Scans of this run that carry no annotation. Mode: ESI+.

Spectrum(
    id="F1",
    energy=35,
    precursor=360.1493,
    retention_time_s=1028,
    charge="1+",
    peaks=[(181.045, 4), (191.143, 14), (282.977, 8), (332.390, 25), (343.981, 100), (352.273, 23), (353.377, 81)]
)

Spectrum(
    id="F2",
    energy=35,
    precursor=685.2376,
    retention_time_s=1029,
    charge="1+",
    peaks=[(324.760, 31), (341.987, 24), (343.135, 100), (487.120, 37), (505.068, 17), (645.311, 67), (648.365, 27), (666.924, 56)]
)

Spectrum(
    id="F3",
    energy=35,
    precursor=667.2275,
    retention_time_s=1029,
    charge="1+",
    peaks=[(324.768, 20), (343.050, 48), (366.231, 14), (450.960, 6), (486.904, 100), (504.962, 27), (576.901, 11), (595.292, 36), (620.949, 12), (647.089, 8), (648.423, 52), (649.274, 54)]
)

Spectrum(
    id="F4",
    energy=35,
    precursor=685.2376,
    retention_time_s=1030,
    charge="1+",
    peaks=[(345.196, 100), (430.944, 46), (582.911, 90)]
)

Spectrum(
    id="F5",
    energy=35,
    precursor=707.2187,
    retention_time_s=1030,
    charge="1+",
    peaks=[(365.266, 19), (366.438, 26), (367.299, 6), (384.912, 2), (462.872, 10), (474.984, 3), (480.478, 2), (493.025, 19), (510.935, 25), (529.113, 20), (547.142, 6), (589.199, 2), (601.409, 3), (631.237, 4), (649.225, 29), (662.472, 2), (673.087, 41), (691.196, 100)]
)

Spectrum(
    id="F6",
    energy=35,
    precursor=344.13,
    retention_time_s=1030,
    peaks=[(163.028, 13), (242.079, 4), (268.017, 6), (289.791, 7), (307.831, 3), (325.176, 4), (325.864, 100)]
)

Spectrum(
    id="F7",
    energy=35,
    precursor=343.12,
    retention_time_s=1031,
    peaks=[(145.192, 2), (162.889, 18), (271.042, 3), (307.201, 4), (324.388, 37), (325.041, 100)]
)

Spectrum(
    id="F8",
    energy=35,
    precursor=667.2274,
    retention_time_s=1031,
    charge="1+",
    peaks=[(319.062, 15), (324.998, 78), (343.087, 45), (450.930, 27), (487.066, 100), (504.819, 23), (621.380, 32), (648.992, 98)]
)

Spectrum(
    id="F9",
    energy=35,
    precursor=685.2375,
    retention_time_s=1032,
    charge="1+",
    peaks=[(270.856, 100), (343.027, 43), (343.809, 28), (345.340, 58), (377.152, 40), (464.994, 63), (507.193, 94), (526.578, 87), (651.147, 30)]
)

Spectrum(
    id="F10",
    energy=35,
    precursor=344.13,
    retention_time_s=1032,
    peaks=[(126.937, 5), (162.895, 10), (163.868, 11), (181.225, 3), (181.825, 1), (244.138, 1), (269.172, 3), (289.786, 8), (307.012, 2), (307.925, 10), (325.389, 23), (326.035, 100), (326.988, 5)]
)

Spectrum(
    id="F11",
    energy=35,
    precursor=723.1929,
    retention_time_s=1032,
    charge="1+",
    peaks=[(278.927, 52), (324.975, 40), (381.224, 88), (554.071, 78), (683.804, 100)]
)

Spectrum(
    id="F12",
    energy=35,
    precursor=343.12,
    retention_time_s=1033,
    peaks=[(144.886, 4), (162.971, 19), (193.106, 2), (270.928, 2), (286.101, 1), (287.960, 2), (288.758, 2), (307.025, 4), (324.250, 20), (324.966, 100)]
)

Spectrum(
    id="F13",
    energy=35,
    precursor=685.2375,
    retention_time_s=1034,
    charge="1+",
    peaks=[(411.221, 68), (651.177, 100)]
)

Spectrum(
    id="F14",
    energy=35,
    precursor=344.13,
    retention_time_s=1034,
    peaks=[(162.950, 21), (179.038, 12), (211.141, 10), (249.295, 4), (272.131, 20), (285.159, 14), (289.770, 21), (301.346, 6), (307.684, 5), (325.167, 9), (325.919, 100), (327.140, 6)]
)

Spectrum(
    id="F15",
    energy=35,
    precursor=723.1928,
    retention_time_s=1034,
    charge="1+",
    peaks=[(382.277, 15), (400.894, 27), (627.348, 100)]
)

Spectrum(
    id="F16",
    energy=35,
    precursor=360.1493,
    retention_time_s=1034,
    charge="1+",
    peaks=[(191.043, 7), (199.172, 3), (213.064, 8), (265.059, 5), (281.214, 28), (301.298, 11), (302.027, 8), (315.108, 10), (325.741, 9), (344.181, 100), (353.173, 85)]
)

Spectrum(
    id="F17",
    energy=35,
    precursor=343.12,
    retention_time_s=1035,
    peaks=[(162.842, 16), (227.166, 2), (288.690, 4), (306.803, 9), (324.901, 100)]
)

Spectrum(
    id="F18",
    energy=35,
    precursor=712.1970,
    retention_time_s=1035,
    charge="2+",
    peaks=[(248.841, 5), (277.081, 4), (325.175, 7), (334.037, 3), (342.873, 29), (370.064, 5), (396.974, 14), (541.213, 48), (542.061, 4), (619.026, 5), (652.307, 3), (676.042, 8), (679.228, 6), (685.182, 3), (693.028, 18), (698.918, 31), (739.091, 100), (1015.915, 7)]
)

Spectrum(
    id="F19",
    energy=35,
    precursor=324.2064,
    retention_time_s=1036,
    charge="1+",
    peaks=[(212.086, 3), (268.210, 100)]
)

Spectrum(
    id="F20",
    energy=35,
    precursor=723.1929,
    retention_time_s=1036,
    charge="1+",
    peaks=[(383.261, 12), (536.867, 13), (563.135, 100)]
)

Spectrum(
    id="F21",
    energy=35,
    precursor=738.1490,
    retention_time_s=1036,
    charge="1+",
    peaks=[(236.897, 13), (337.007, 9), (397.429, 2), (456.884, 23), (468.872, 6), (499.176, 5), (516.997, 17), (577.273, 3), (618.976, 100), (620.325, 16), (679.058, 21)]
)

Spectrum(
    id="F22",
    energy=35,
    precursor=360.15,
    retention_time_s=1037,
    peaks=[(324.666, 5), (342.913, 100)]
)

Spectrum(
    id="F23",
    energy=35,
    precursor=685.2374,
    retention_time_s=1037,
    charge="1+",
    peaks=[(333.094, 10), (342.970, 62), (487.931, 13), (614.162, 64), (636.961, 64), (649.956, 100), (667.574, 33)]
)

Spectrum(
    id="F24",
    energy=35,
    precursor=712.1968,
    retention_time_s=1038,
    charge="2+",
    peaks=[(306.977, 3), (324.671, 5), (342.619, 7), (343.227, 9), (370.261, 31), (513.163, 7), (530.014, 9), (540.550, 30), (541.192, 100), (558.221, 4), (611.988, 2), (675.859, 6), (678.627, 10), (694.241, 7), (739.061, 65), (808.670, 3), (865.481, 4), (1251.745, 2)]
)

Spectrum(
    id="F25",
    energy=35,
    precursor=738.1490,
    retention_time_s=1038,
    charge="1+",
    peaks=[(277.191, 8), (356.822, 1), (367.097, 5), (396.800, 7), (455.955, 16), (457.120, 4), (529.159, 7), (558.975, 2), (577.044, 28), (601.113, 3), (618.923, 100), (619.627, 8), (646.903, 7), (678.973, 18), (679.882, 4), (709.668, 6), (717.624, 9), (720.749, 4)]
)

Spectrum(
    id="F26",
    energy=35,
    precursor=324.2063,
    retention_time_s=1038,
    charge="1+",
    peaks=[(212.015, 4), (268.204, 100)]
)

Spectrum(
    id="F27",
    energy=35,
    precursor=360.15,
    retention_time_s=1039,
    peaks=[(281.394, 1), (324.544, 5), (325.149, 5), (342.470, 9), (343.082, 100)]
)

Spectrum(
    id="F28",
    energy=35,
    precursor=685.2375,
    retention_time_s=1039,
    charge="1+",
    peaks=[(324.969, 28), (325.802, 66), (342.203, 7), (342.961, 11), (343.853, 37), (461.359, 14), (488.030, 25), (493.927, 12), (506.140, 15), (650.154, 22), (668.247, 100)]
)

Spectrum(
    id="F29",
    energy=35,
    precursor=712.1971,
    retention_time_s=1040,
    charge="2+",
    peaks=[(306.949, 5), (324.807, 14), (342.789, 15), (369.812, 9), (371.414, 9), (419.062, 4), (493.825, 4), (541.115, 93), (541.951, 4), (544.224, 4), (545.207, 9), (548.147, 5), (577.000, 4), (678.871, 5), (685.087, 5), (693.529, 3), (739.058, 100), (910.137, 3)]
)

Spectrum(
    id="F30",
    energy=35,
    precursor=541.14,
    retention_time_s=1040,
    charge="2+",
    peaks=[(162.945, 2), (294.991, 1), (325.062, 7), (343.000, 4), (369.856, 6), (395.273, 4), (444.119, 2), (618.795, 9), (678.849, 8), (738.481, 14), (739.124, 100)]
)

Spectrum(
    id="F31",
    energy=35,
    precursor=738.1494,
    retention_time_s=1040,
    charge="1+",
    peaks=[(297.693, 10), (331.158, 2), (348.828, 3), (396.949, 17), (438.002, 2), (456.200, 8), (457.027, 19), (511.157, 4), (559.045, 5), (567.435, 2), (568.543, 3), (577.175, 41), (600.814, 3), (619.071, 100), (641.148, 5), (679.162, 10), (680.223, 2), (720.945, 9)]
)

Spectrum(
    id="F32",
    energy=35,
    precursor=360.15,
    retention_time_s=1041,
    peaks=[(180.884, 2), (324.776, 7), (342.371, 3), (343.016, 100)]
)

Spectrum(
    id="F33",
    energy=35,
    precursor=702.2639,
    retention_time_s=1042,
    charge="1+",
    peaks=[(486.855, 69), (522.026, 100), (684.210, 37)]
)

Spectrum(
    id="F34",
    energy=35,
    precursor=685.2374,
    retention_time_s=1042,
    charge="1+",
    peaks=[(342.886, 69), (521.596, 93), (640.170, 46), (667.257, 100)]
)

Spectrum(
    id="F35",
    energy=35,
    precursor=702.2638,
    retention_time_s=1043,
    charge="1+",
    peaks=[(474.430, 100), (522.106, 81), (603.082, 29)]
)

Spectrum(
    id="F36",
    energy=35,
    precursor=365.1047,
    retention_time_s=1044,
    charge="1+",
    peaks=[(137.042, 1), (184.946, 4), (203.029, 10), (245.017, 4), (275.065, 2), (305.183, 100), (306.316, 3), (335.088, 2), (347.233, 68), (348.255, 3)]
)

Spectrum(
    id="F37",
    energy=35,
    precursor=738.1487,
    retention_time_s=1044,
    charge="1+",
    peaks=[(260.011, 3), (276.957, 4), (327.136, 8), (379.348, 6), (395.973, 5), (397.087, 8), (438.205, 27), (456.120, 100), (491.526, 3), (616.906, 4), (618.083, 16), (619.125, 2), (629.973, 4), (679.071, 11), (702.150, 20), (720.055, 24)]
)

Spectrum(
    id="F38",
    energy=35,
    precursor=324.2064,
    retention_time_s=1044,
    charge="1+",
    peaks=[(212.116, 4), (268.160, 100)]
)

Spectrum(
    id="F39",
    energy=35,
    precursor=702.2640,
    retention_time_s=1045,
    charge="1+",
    peaks=[(666.806, 85), (684.830, 100)]
)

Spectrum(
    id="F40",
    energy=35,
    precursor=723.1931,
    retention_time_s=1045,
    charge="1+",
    peaks=[(381.252, 75), (522.120, 100), (552.671, 55)]
)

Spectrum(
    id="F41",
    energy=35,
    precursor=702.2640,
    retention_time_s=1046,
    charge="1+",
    peaks=[(644.358, 100)]
)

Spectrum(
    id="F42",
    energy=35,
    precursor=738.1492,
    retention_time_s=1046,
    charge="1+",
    peaks=[(277.054, 4), (305.779, 2), (336.984, 1), (379.181, 3), (396.251, 8), (437.996, 9), (456.076, 100), (503.859, 1), (619.135, 6), (676.186, 1), (678.812, 6), (720.065, 9)]
)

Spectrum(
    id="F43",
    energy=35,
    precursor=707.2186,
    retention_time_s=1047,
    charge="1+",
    peaks=[(365.225, 100)]
)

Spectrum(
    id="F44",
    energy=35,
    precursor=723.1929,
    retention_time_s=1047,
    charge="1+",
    peaks=[(381.250, 100), (522.052, 7), (705.080, 23)]
)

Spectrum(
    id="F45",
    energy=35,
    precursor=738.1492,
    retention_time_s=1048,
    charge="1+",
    peaks=[(396.051, 5), (396.803, 5), (438.149, 24), (456.154, 100), (504.069, 4), (512.321, 1), (527.987, 2), (539.461, 2), (557.914, 6), (568.025, 3), (576.282, 2), (618.245, 10), (619.135, 9), (648.096, 3), (678.531, 19), (679.308, 4), (702.105, 6), (720.122, 10)]
)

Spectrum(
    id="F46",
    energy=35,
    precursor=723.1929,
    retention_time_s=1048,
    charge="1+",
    peaks=[(381.078, 100), (382.106, 51), (603.472, 17)]
)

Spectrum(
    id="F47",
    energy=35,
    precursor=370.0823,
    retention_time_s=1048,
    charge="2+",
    peaks=[(270.995, 2), (280.057, 10), (280.706, 5), (289.023, 4), (291.245, 2), (324.546, 2), (331.166, 2), (337.093, 4), (340.142, 5), (352.163, 33), (361.095, 100), (361.769, 4), (379.187, 9), (397.064, 9), (457.066, 3), (517.137, 5), (558.912, 2), (577.179, 4)]
)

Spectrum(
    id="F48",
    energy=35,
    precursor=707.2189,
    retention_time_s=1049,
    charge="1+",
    peaks=[(365.243, 100)]
)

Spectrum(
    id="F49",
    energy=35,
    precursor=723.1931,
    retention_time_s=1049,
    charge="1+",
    peaks=[(381.154, 100), (482.474, 10), (483.336, 5), (551.935, 23)]
)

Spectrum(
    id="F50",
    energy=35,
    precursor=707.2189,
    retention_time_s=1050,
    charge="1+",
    peaks=[(203.093, 2), (365.182, 100), (366.280, 89), (455.742, 7), (666.919, 3)]
)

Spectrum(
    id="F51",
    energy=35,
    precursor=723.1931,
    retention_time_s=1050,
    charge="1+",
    peaks=[(382.010, 78), (522.742, 55), (529.873, 100), (556.462, 12), (602.903, 36), (679.413, 27), (701.133, 39)]
)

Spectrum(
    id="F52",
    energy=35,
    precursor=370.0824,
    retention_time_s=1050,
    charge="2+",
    peaks=[(162.981, 3), (280.013, 9), (280.701, 2), (289.239, 7), (336.992, 5), (340.355, 3), (352.125, 36), (361.095, 100), (361.723, 18), (379.039, 5), (396.941, 9), (457.171, 2), (487.062, 2), (498.984, 4), (516.961, 3), (541.088, 3), (558.673, 3), (577.134, 3)]
)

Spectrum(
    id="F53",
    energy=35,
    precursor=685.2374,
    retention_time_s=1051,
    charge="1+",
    peaks=[(305.875, 3), (324.878, 36), (342.944, 100), (430.199, 7), (481.301, 3), (486.928, 12), (504.967, 23), (648.849, 28), (666.912, 87)]
)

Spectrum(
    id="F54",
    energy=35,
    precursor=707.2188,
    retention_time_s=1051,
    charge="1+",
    peaks=[(365.174, 100)]
)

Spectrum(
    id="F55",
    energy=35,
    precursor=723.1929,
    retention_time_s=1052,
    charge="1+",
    peaks=[(381.138, 100), (552.151, 78), (574.699, 4), (579.125, 17)]
)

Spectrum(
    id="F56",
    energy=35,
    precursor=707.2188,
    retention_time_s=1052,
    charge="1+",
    peaks=[(365.137, 100), (366.313, 77), (547.736, 6)]
)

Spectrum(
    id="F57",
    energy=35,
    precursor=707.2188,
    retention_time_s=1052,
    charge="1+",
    peaks=[(365.208, 29), (366.231, 17), (367.044, 15), (462.960, 11), (469.022, 3), (474.841, 5), (493.028, 9), (510.937, 33), (529.052, 37), (547.117, 17), (570.867, 8), (589.187, 5), (631.289, 5), (635.551, 5), (649.264, 11), (655.071, 9), (673.133, 50), (691.171, 100)]
)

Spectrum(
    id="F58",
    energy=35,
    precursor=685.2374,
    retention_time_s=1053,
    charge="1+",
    peaks=[(289.105, 6), (325.076, 71), (343.032, 100), (450.887, 8), (486.761, 39), (505.102, 13), (648.491, 17), (649.186, 21), (667.071, 90)]
)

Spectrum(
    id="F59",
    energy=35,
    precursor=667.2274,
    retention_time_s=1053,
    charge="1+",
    peaks=[(325.240, 9), (477.183, 10), (640.486, 7), (648.862, 100)]
)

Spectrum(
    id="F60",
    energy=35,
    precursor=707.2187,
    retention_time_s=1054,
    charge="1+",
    peaks=[(293.773, 3), (347.382, 1), (365.167, 98), (366.123, 100), (392.827, 3)]
)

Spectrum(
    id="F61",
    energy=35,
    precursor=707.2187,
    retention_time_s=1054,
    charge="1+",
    peaks=[(348.914, 4), (365.228, 39), (366.237, 15), (367.195, 19), (462.951, 11), (475.069, 3), (492.960, 11), (510.976, 24), (528.929, 21), (547.063, 17), (589.405, 3), (601.348, 3), (631.172, 5), (636.975, 3), (649.217, 18), (654.970, 7), (673.069, 77), (691.111, 100)]
)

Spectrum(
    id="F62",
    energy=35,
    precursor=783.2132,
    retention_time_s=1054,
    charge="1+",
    peaks=[(441.274, 25), (687.286, 100)]
)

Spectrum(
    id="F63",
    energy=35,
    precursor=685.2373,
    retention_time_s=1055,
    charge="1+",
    peaks=[(207.162, 13), (306.298, 10), (324.988, 41), (342.907, 100), (487.036, 24), (504.868, 6), (648.624, 12), (649.245, 13), (666.922, 51)]
)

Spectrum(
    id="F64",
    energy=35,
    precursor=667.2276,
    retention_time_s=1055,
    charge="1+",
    peaks=[(325.280, 24), (439.994, 8), (484.996, 17), (485.777, 11), (486.825, 75), (504.942, 59), (634.308, 11), (648.972, 100)]
)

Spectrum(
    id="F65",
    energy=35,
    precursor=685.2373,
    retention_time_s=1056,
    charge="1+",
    peaks=[(327.218, 81), (340.667, 26), (343.826, 14), (453.514, 42), (488.999, 51), (504.971, 75), (526.681, 30), (589.015, 42), (597.005, 66), (650.853, 100), (669.003, 85)]
)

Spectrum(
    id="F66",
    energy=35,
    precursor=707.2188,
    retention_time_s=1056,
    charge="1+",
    peaks=[(331.097, 5), (365.266, 14), (366.337, 28), (367.219, 36), (409.155, 7), (469.156, 6), (492.899, 4), (511.111, 40), (529.060, 45), (547.255, 16), (631.064, 11), (649.145, 22), (650.228, 9), (655.138, 13), (661.209, 4), (672.757, 34), (673.420, 14), (691.200, 100)]
)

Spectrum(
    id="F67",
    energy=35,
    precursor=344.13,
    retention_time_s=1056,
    peaks=[(163.119, 8), (163.877, 2), (181.807, 4), (200.249, 13), (290.177, 2), (299.306, 4), (307.775, 3), (325.967, 100)]
)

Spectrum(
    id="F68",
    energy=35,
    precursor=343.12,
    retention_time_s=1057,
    peaks=[(144.872, 1), (162.796, 9), (271.098, 1), (288.830, 1), (306.816, 5), (324.854, 100), (325.947, 1)]
)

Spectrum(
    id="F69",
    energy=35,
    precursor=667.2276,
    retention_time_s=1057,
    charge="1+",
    peaks=[(324.985, 42), (342.961, 15), (366.078, 12), (444.991, 23), (450.730, 30), (486.920, 100), (504.778, 32), (564.097, 3), (647.557, 35), (648.911, 41), (649.556, 12)]
)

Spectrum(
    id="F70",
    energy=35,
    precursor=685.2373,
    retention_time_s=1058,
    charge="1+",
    peaks=[(345.213, 35), (487.144, 29), (589.350, 100), (640.821, 27), (659.595, 75), (669.295, 13)]
)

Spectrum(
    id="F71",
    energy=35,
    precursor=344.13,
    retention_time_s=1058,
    peaks=[(144.836, 2), (163.201, 5), (164.019, 5), (257.216, 3), (290.236, 1), (306.858, 1), (307.735, 7), (325.822, 100), (326.783, 1)]
)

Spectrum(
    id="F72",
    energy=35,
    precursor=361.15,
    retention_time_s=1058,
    peaks=[(112.844, 2), (144.046, 3), (180.882, 13), (190.937, 2), (236.101, 10), (251.279, 6), (263.142, 3), (272.338, 16), (280.177, 5), (288.786, 2), (326.011, 6), (332.076, 5), (343.072, 20), (344.028, 100), (352.300, 5), (353.242, 25)]
)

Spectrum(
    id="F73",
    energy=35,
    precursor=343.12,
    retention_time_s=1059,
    peaks=[(145.026, 1), (162.932, 13), (180.099, 3), (180.869, 1), (306.997, 3), (324.257, 5), (324.960, 100), (326.051, 1)]
)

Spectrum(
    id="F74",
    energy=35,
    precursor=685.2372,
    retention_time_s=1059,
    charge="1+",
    peaks=[(325.046, 45), (326.236, 43), (342.970, 68), (345.077, 92), (365.453, 59), (432.425, 18), (551.250, 35), (594.608, 76), (599.179, 35), (633.598, 100), (640.664, 29), (651.020, 63)]
)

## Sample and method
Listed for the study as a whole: food metagenome, blank sample
Acquired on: LTQ-FT (Thermo Fisher Scientific)
Sample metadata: food: Liquid milk; organism: food metagenome
Dataset: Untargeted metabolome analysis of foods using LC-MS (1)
